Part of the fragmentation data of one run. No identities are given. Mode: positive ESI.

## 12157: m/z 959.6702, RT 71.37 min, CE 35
435.3177 (15), 457.1976 (12), 581.4661 (9), 599.1568 (10), 619.5649 (22), 621.1985 (11), 707.1025 (17), 708.7269 (21), 757.4571 (12), 762.5519 (17), 769.0764 (26), 779.6204 (13), 796.3090 (100), 797.3689 (67), 825.3958 (15), 899.4372 (17), 909.6173 (19), 923.5110 (10)

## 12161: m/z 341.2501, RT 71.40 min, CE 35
135.0529 (3), 305.3035 (4), 323.2789 (100)

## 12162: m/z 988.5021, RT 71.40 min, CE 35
661.3771 (3), 679.3378 (49), 697.3907 (22), 751.4941 (4), 808.4247 (9), 826.3525 (100), 841.3702 (6), 859.2623 (9), 913.2526 (7), 970.1439 (6), 975.8909 (3)

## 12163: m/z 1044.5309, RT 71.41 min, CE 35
299.2742 (4), 308.1643 (29), 364.0598 (5), 470.4327 (11), 489.4189 (12), 557.4495 (5), 668.2770 (7), 717.2380 (11), 735.3530 (27), 753.1799 (11), 846.4082 (21), 864.3430 (25), 882.2649 (100), 915.2278 (20), 969.5298 (6), 972.5022 (12), 1008.6265 (6), 1026.3864 (35)

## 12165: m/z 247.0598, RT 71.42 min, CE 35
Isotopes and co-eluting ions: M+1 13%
232.0332 (100)

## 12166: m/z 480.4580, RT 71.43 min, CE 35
277.2510 (23), 337.3239 (21), 361.7610 (19), 379.4237 (19), 397.4805 (13), 408.9906 (16), 421.3191 (45), 422.4951 (25), 423.2960 (35), 430.9007 (30), 434.2531 (28), 436.1945 (20), 444.6629 (27), 445.3543 (27), 451.4226 (15), 462.3616 (100), 463.2122 (93), 464.3061 (12)

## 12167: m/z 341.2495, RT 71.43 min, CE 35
121.0300 (5), 135.0239 (3), 247.2565 (5), 305.2069 (6), 323.1944 (100)

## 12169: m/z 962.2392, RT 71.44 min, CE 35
309.2224 (58), 579.0630 (55), 613.2489 (20), 640.6328 (100), 777.2299 (24), 782.5690 (38), 786.2026 (24), 800.5318 (26), 805.4785 (33), 928.2219 (38)

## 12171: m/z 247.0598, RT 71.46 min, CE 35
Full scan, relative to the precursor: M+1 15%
231.9777 (100)

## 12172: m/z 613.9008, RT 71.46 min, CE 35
219.0362 (34), 236.2985 (22), 381.1637 (30), 389.3043 (22), 406.2269 (30), 453.9443 (32), 470.2838 (35), 516.0907 (21), 538.5793 (23), 553.4413 (65), 554.3441 (23), 555.5939 (47), 569.2330 (22), 577.4316 (22), 581.5536 (48), 595.1735 (100), 596.2645 (47), 597.1899 (22)

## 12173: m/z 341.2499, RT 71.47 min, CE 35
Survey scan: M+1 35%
121.0116 (3), 135.0957 (3), 247.2593 (5), 323.2940 (100)

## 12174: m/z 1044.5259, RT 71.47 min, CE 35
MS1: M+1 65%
308.2542 (26), 469.8347 (9), 489.4749 (7), 539.3303 (12), 650.2950 (7), 717.5554 (17), 735.1116 (6), 753.5115 (16), 846.3999 (7), 864.3588 (35), 879.3927 (8), 881.6580 (8), 882.2736 (100), 897.5280 (5), 914.9944 (19), 915.6969 (5), 969.4028 (6), 1026.1792 (22)

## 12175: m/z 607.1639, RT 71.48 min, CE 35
271.0383 (100), 475.0613 (69), 589.0607 (3)

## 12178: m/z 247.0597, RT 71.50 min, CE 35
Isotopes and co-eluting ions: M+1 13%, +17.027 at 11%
232.0033 (29), 233.0113 (100)

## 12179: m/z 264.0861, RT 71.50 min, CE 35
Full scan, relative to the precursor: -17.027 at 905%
120.1509 (8), 123.0285 (22), 132.9675 (8), 136.9234 (13), 196.2276 (8), 204.0911 (22), 205.1435 (63), 218.0717 (65), 221.2004 (10), 222.1546 (15), 228.0495 (15), 232.1893 (13), 235.1036 (14), 236.1684 (27), 244.0599 (12), 246.1124 (100), 247.1916 (29), 249.1318 (31)

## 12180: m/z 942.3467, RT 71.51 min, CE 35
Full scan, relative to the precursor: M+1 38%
427.1729 (5), 551.6047 (4), 574.2805 (6), 635.2552 (6), 641.7305 (7), 659.4775 (8), 670.3795 (5), 690.5157 (32), 691.6481 (6), 762.3172 (14), 779.2425 (49), 780.4897 (100), 803.5070 (4), 804.5178 (4), 822.4435 (8), 906.6222 (6), 913.6898 (8), 923.0672 (4)

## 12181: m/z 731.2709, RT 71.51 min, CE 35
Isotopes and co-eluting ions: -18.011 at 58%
400.1435 (22), 447.2346 (23), 485.4037 (26), 511.0734 (23), 538.9518 (25), 552.2262 (18), 557.4754 (22), 568.2825 (52), 569.1462 (35), 592.3701 (23), 597.3732 (16), 601.2569 (31), 638.1238 (21), 657.0051 (21), 672.3140 (27), 710.3145 (20), 712.7129 (31), 718.7978 (100)

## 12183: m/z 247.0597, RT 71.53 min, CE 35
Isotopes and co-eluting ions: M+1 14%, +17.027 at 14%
217.9855 (3), 232.0059 (35), 233.0226 (100)

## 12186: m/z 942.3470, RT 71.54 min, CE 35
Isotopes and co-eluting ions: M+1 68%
564.5944 (11), 607.2732 (12), 657.5497 (12), 659.7339 (17), 691.4329 (48), 735.2929 (14), 761.3229 (14), 762.5842 (11), 779.7048 (100), 780.6370 (95), 793.1740 (10), 798.9461 (10), 838.6252 (13), 888.5983 (23), 905.6971 (24), 906.7195 (11), 924.6797 (11), 925.5089 (23)

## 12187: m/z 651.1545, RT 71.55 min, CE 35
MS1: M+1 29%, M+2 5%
271.0495 (98), 272.1140 (100), 434.0215 (5), 476.3370 (5), 519.1052 (21), 520.1995 (89), 564.9335 (3), 566.0794 (10), 608.1097 (4)

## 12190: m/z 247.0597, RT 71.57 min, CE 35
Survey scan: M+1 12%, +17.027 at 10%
232.0099 (36), 232.9740 (100)

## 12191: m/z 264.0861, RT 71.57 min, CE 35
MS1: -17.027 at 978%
120.9989 (11), 123.9402 (12), 150.1088 (13), 200.9773 (11), 202.9994 (10), 204.2231 (32), 205.1830 (45), 206.2462 (12), 207.0126 (27), 218.0860 (46), 222.0013 (29), 228.1968 (14), 235.2109 (22), 236.0876 (22), 245.2920 (32), 246.1802 (100), 249.2144 (32), 252.8970 (11)

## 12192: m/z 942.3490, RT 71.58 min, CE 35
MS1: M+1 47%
473.3052 (12), 519.3839 (17), 659.3980 (16), 690.9288 (37), 691.5863 (13), 717.5517 (37), 745.5129 (17), 762.6378 (34), 767.5477 (22), 778.5330 (10), 779.6956 (100), 780.4330 (82), 804.6807 (56), 858.4013 (13), 887.9410 (20), 899.4321 (22), 906.3619 (27), 922.4136 (24)

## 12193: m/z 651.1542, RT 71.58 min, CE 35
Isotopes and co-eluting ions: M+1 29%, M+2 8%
271.0388 (96), 272.0511 (100), 403.1442 (5), 433.0804 (4), 433.9828 (7), 519.0978 (17), 520.2001 (94), 565.5090 (3), 566.1110 (5), 634.0070 (4)

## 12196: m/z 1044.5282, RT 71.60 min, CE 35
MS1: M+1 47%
308.0987 (43), 340.3135 (5), 376.2078 (6), 489.3441 (20), 557.4497 (11), 717.4913 (14), 734.9708 (8), 735.7075 (6), 753.3327 (26), 846.5631 (11), 864.3375 (33), 879.4561 (5), 881.6711 (9), 882.3617 (100), 897.0724 (6), 915.1665 (25), 1008.3827 (12), 1026.3667 (66)

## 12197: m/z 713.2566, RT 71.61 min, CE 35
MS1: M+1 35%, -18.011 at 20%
290.9467 (27), 322.3549 (60), 323.1398 (41), 333.0277 (33), 341.0006 (94), 351.3621 (29), 403.3958 (44), 449.7493 (23), 501.4816 (87), 515.4893 (33), 519.2075 (67), 537.4671 (34), 550.4938 (25), 551.3716 (36), 571.3839 (72), 600.3421 (100), 667.2794 (28), 694.7968 (84)

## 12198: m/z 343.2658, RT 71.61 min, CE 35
307.1013 (4), 325.1852 (100)

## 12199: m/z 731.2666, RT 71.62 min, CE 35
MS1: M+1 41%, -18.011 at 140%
271.3296 (50), 311.0150 (41), 423.3063 (63), 439.0480 (82), 477.3627 (32), 539.4805 (33), 550.5149 (32), 568.2369 (100), 569.3308 (48), 579.3508 (38), 580.7613 (51), 601.5364 (58), 630.7136 (35), 652.5806 (50), 682.4080 (38), 685.3697 (45), 687.3267 (41), 712.8705 (59)

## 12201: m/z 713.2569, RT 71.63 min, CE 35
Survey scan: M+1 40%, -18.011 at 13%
217.0237 (21), 291.2753 (53), 323.1326 (46), 341.1886 (39), 465.4423 (21), 501.4920 (30), 523.2014 (25), 550.4732 (26), 559.3162 (22), 561.1032 (23), 571.1819 (36), 583.5224 (36), 589.1508 (33), 600.6906 (100), 652.9435 (27), 664.5663 (20), 694.4114 (23), 695.3001 (23)

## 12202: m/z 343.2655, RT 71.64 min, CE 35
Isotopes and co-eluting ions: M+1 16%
307.2814 (4), 325.3168 (100)

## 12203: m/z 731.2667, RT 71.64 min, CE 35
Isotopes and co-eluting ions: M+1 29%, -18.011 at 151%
281.2501 (34), 369.3220 (34), 411.3806 (29), 484.6806 (41), 518.7786 (25), 528.2517 (21), 563.2621 (50), 568.3799 (52), 569.4022 (33), 595.3389 (31), 597.1514 (24), 599.2490 (24), 630.6801 (34), 675.5770 (34), 687.6038 (26), 695.1641 (44), 712.5325 (24), 713.3101 (100)

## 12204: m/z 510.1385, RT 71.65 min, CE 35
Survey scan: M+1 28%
194.2411 (20), 209.1104 (13), 247.2893 (16), 297.3551 (22), 387.6511 (46), 389.4080 (14), 403.3004 (20), 421.3666 (19), 427.9290 (16), 449.5292 (25), 450.3970 (18), 451.4225 (15), 453.7522 (25), 479.1122 (17), 482.1307 (19), 489.8724 (27), 491.3242 (38), 492.3082 (100)

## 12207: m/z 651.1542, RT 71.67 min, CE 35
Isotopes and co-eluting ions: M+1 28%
271.0409 (100), 433.0601 (4), 475.0786 (4), 519.1746 (60), 565.0557 (6)

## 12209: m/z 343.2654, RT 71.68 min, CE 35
307.2611 (5), 325.2438 (100)

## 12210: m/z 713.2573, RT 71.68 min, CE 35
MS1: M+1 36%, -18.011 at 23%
249.2362 (32), 264.9120 (38), 295.1935 (29), 297.1906 (28), 323.2504 (100), 341.1098 (91), 348.8781 (28), 453.4056 (68), 483.3622 (30), 501.3091 (29), 517.1551 (32), 561.3827 (34), 590.2220 (36), 600.5059 (82), 601.4370 (86), 604.8810 (29), 658.7281 (34), 695.2599 (52)

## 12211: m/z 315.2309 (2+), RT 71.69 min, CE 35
173.0983 (7), 203.1521 (5), 209.0785 (3), 223.1320 (3), 225.1265 (3), 241.2139 (4), 255.1823 (15), 265.3069 (28), 269.1353 (6), 283.1714 (100), 287.2288 (3), 294.5067 (9), 297.1028 (55), 300.1165 (6)

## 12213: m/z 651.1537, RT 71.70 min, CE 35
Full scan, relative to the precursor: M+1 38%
271.0358 (100), 433.0368 (5), 519.1895 (66), 564.9802 (4)

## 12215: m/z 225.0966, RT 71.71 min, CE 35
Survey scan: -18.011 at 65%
105.0497 (11), 133.1258 (10), 147.0797 (7), 161.1653 (6), 165.0065 (17), 167.0446 (12), 179.1050 (23), 181.0503 (6), 183.1597 (46), 184.0607 (22), 189.1245 (12), 192.9189 (12), 195.1873 (7), 196.9694 (9), 207.0776 (100), 208.2283 (13), 209.0882 (43), 210.1239 (21)

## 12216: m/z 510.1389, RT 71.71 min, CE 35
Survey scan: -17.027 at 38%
249.3052 (15), 292.9065 (18), 310.1439 (13), 339.0576 (12), 378.2335 (15), 395.2575 (28), 420.1561 (13), 435.5065 (49), 437.4247 (41), 440.2246 (14), 449.1493 (50), 451.9639 (52), 463.3653 (15), 474.4487 (27), 491.4058 (72), 492.3129 (100), 495.2730 (14), 501.2537 (26)

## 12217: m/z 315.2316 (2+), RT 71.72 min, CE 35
109.0045 (3), 173.0514 (7), 175.2018 (3), 203.2154 (3), 209.1754 (4), 225.2422 (7), 237.2685 (4), 241.1678 (6), 255.1323 (16), 265.2122 (31), 269.0886 (5), 283.2201 (100), 286.7522 (4), 294.4609 (6), 296.4542 (5), 297.1974 (50), 300.2016 (6), 302.7614 (5)

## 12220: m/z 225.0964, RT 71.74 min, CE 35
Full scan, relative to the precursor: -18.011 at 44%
104.9940 (16), 106.9899 (6), 123.1365 (12), 137.0521 (5), 147.0356 (25), 149.1261 (5), 161.0888 (10), 164.9818 (13), 169.0523 (19), 178.9781 (13), 182.9509 (40), 183.8943 (42), 189.0431 (15), 193.0367 (6), 197.1407 (16), 207.0701 (100), 209.0763 (35), 210.1472 (14)

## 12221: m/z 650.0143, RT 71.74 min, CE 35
243.0284 (17), 271.1288 (100), 272.0323 (47), 367.2953 (22), 395.0336 (22), 404.0731 (26), 437.2697 (67), 445.3607 (18), 453.3802 (41), 487.3532 (26), 518.5179 (18), 519.6207 (42), 560.6779 (24), 563.3710 (24), 591.4642 (21), 603.5294 (24), 631.4535 (65), 632.4163 (16)

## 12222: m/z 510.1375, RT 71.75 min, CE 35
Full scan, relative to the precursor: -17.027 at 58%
177.0237 (20), 193.1124 (27), 217.0741 (29), 307.2044 (16), 319.1268 (26), 337.1510 (18), 347.7766 (23), 352.3067 (22), 365.1821 (15), 382.1949 (21), 421.3768 (44), 436.3583 (15), 450.4274 (36), 452.4678 (61), 474.3516 (15), 491.3448 (93), 492.2857 (100), 493.3815 (37)

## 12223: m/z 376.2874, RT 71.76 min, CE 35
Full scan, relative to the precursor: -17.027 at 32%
127.0937 (7), 195.0201 (8), 235.0640 (11), 241.1024 (13), 259.2093 (6), 267.9218 (31), 275.0087 (7), 316.8691 (19), 330.2592 (21), 333.2445 (12), 334.9396 (8), 341.2487 (21), 344.8055 (15), 346.7072 (7), 349.1863 (8), 358.3392 (100), 359.2965 (44), 359.9795 (12)

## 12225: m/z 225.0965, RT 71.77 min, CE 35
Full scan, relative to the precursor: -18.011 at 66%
105.0609 (7), 123.1072 (6), 136.8777 (5), 147.1073 (14), 155.0229 (8), 165.0567 (14), 168.9390 (20), 179.0651 (17), 181.1822 (9), 182.9630 (44), 183.9494 (37), 189.0239 (16), 192.9654 (9), 197.0630 (10), 207.1058 (100), 208.0582 (16), 209.0852 (39), 210.1333 (7)

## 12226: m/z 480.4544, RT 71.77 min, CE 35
209.0613 (28), 269.0738 (14), 334.3832 (24), 346.1273 (21), 374.3792 (14), 385.7667 (22), 396.4220 (15), 417.3128 (19), 422.2442 (31), 423.1949 (87), 434.3761 (23), 436.4213 (19), 443.8564 (20), 444.8321 (22), 461.3711 (17), 462.2477 (60), 462.9838 (100), 466.3608 (13)

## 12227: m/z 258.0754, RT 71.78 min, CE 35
77.0437 (12), 122.9253 (3), 128.8242 (3), 152.0518 (7), 173.8198 (4), 207.0075 (6), 212.0748 (4), 214.1994 (26), 229.1679 (8), 230.2366 (16), 237.9335 (12), 239.2502 (79), 240.1815 (100), 240.8911 (13), 251.1535 (32)

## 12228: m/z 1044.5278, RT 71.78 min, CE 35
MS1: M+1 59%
308.2613 (38), 490.3136 (9), 557.9281 (5), 718.0795 (9), 736.4716 (21), 753.1685 (6), 754.2313 (8), 784.1058 (5), 797.5400 (5), 847.1404 (9), 865.3855 (30), 880.4740 (5), 882.3337 (11), 883.3485 (100), 916.2375 (31), 959.4098 (5), 970.1780 (7), 1027.4276 (37)

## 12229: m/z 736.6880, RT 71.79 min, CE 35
271.2092 (100), 279.2993 (9), 289.7002 (9), 323.2461 (11), 432.3075 (11), 457.3880 (10), 490.1520 (13), 518.6705 (33), 569.2059 (10), 572.2917 (12), 580.5247 (23), 623.5695 (13), 645.9224 (13), 673.1355 (18), 684.2291 (12), 700.8831 (12), 707.0961 (14), 718.5097 (52)

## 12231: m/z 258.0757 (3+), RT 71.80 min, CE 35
122.1953 (15), 123.1358 (10), 129.0870 (12), 144.1850 (9), 156.0947 (11), 182.9955 (15), 183.8669 (24), 186.6349 (10), 198.0753 (50), 230.0881 (52), 238.1418 (15), 239.1939 (79), 240.1156 (100), 245.7998 (9), 250.7564 (38), 260.0535 (27), 275.9028 (10), 287.1604 (10)

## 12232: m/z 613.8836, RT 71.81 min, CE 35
196.0071 (16), 225.1687 (16), 226.2697 (25), 311.0623 (17), 407.0140 (20), 441.3467 (17), 450.3672 (21), 513.1721 (36), 539.1757 (28), 553.3275 (57), 555.3288 (24), 567.1922 (31), 569.1279 (23), 581.1559 (39), 594.9918 (100), 596.4234 (24), 597.4916 (19), 599.1812 (19)

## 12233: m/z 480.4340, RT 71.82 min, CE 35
220.9706 (19), 281.3250 (34), 305.8240 (17), 310.9274 (20), 351.3774 (19), 357.6630 (16), 372.1752 (28), 379.4482 (18), 409.0522 (20), 416.2365 (23), 420.8720 (40), 423.2373 (100), 434.1308 (25), 444.7709 (17), 452.3811 (62), 453.3393 (20), 462.1835 (58), 463.3052 (95)

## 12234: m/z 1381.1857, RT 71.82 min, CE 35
862.1848 (34), 1048.3785 (100), 1168.4026 (51), 1217.9141 (30), 1344.7042 (65), 1362.8154 (65)

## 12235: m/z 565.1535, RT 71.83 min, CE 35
271.0344 (100), 400.3364 (8), 433.1373 (41), 546.5839 (7)

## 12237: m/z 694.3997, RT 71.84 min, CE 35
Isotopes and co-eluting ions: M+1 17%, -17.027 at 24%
272.0861 (100), 335.0394 (17), 367.4108 (33), 408.2209 (20), 455.3021 (46), 496.9387 (43), 514.1487 (46), 538.3482 (31), 552.4716 (29), 562.0613 (70), 608.2973 (23), 618.2115 (25), 635.4661 (42), 636.5696 (26), 641.3553 (23), 648.2300 (21), 658.9108 (19), 676.3600 (72)

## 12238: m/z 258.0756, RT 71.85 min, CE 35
98.1325 (13), 143.1091 (18), 146.1704 (14), 154.9688 (13), 156.9661 (20), 157.9409 (16), 184.1960 (25), 201.9373 (24), 213.8212 (23), 215.2118 (27), 216.0480 (17), 228.2610 (26), 229.0547 (19), 230.0874 (63), 239.2342 (100), 240.1906 (94), 241.1934 (13), 246.7423 (22)

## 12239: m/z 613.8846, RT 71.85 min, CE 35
266.9633 (40), 325.2170 (17), 368.3511 (20), 383.1016 (16), 397.1714 (18), 424.1017 (24), 451.2726 (21), 479.5801 (21), 481.1513 (28), 495.3267 (24), 539.2040 (35), 553.4902 (37), 554.3386 (20), 569.1824 (50), 581.1856 (31), 581.9238 (17), 595.2001 (100), 596.5551 (33)

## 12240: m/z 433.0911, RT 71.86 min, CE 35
217.0366 (8), 252.8242 (4), 271.0094 (100), 293.2572 (4), 324.8127 (5), 361.2668 (5), 377.3613 (4), 396.9132 (6), 414.2816 (8), 415.1462 (23)

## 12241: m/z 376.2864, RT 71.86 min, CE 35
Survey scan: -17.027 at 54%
106.9025 (10), 135.1522 (9), 168.9373 (15), 216.0418 (13), 239.2306 (9), 267.2923 (41), 276.0662 (14), 283.2689 (10), 292.1600 (21), 299.2808 (10), 318.7683 (36), 327.1472 (13), 330.1609 (25), 332.0160 (12), 334.3436 (8), 341.2232 (29), 345.0508 (19), 358.4333 (100)

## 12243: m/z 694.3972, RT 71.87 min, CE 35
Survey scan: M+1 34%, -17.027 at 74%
243.2618 (27), 271.1443 (12), 290.3345 (12), 327.3427 (12), 353.1326 (44), 354.3221 (16), 385.2287 (14), 454.3218 (12), 497.2213 (67), 514.7976 (11), 530.3339 (12), 556.7508 (13), 558.9991 (19), 559.8853 (19), 648.2026 (14), 659.1935 (36), 675.6552 (35), 676.4881 (100)

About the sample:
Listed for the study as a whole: Petroselinum crispum, blank sample
Mass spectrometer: LTQ-FT (Thermo Fisher Scientific)
Sample: tissue: shoot; treatment: greenhouse grown; organism: Petroselinum crispum; cultivar: Paramount
Data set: LC-MS analysis of parsley
